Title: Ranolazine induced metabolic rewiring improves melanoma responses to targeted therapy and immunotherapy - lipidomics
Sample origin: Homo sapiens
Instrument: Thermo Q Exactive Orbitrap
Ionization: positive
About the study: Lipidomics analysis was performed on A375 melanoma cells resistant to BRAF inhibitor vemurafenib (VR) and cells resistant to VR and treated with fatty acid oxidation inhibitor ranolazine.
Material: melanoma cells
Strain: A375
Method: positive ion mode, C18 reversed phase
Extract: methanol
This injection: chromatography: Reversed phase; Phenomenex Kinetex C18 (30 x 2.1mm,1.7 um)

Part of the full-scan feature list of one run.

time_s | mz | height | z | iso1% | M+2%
138 | 450.3575 | 1.2e5 | - | - | -
138 | 267.1592 | 1.1e5 | - | - | -
138 | 517.3140 | 1.0e5 | - | - | -
138 | 419.2402 | 1.0e5 | - | - | -
138 | 336.2017 | 8.8e4 | - | - | -
138 | 530.3836 | 8.8e4 | - | - | -
138 | 341.1962 | 8.7e4 | - | - | -
138 | 503.2974 | 8.5e4 | - | - | -
138 | 533.3089 | 8.4e4 | - | - | -
138 | 513.3014 | 8.1e4 | - | - | -
138 | 567.3490 | 7.3e4 | - | - | -
138 | 175.1119 | 7.2e4 | - | - | -
138 | 181.0861 | 7.1e4 | - | - | -
138 | 253.1800 | 7.1e4 | - | - | -
138 | 297.1696 | 6.9e4 | - | - | -
138 | 511.3229 | 6.4e4 | - | - | -
138 | 169.1225 | 6.3e4 | - | - | -
138 | 309.2065 | 6.3e4 | - | - | -
138 | 461.2501 | 6.2e4 | - | - | -
138 | 260.1494 | 6.2e4 | - | - | -
138 | 611.5365 | 6.0e4 | - | - | -
138 | 239.1645 | 5.9e4 | - | - | -
138 | 535.3596 | 5.9e4 | - | - | -
138 | 225.1126 | 4.9e4 | - | - | -
138 | 481.2765 | 4.8e4 | - | - | -
138 | 131.1182 | 4.5e4 | - | - | -
140 | 429.3693 | 2.4e5 | - | - | -
140 | 394.3024 | 2.2e5 | - | - | -
140 | 301.2376 | 1.7e5 | - | - | -
140 | 509.3078 | 1.1e5 | - | - | -
140 | 241.1798 | 1.0e5 | - | - | -
140 | 337.2738 | 1.0e5 | - | - | -
140 | 891.5125 | 9.9e4 | - | - | -
140 | 801.6750 | 8.9e4 | - | - | -
140 | 365.2289 | 8.1e4 | - | - | -
140 | 253.1436 | 7.1e4 | - | - | -
140 | 348.2017 | 6.5e4 | - | - | -
140 | 320.2073 | 6.2e4 | - | - | -
140 | 304.1755 | 5.9e4 | - | - | -
140 | 301.1645 | 5.6e4 | - | - | -
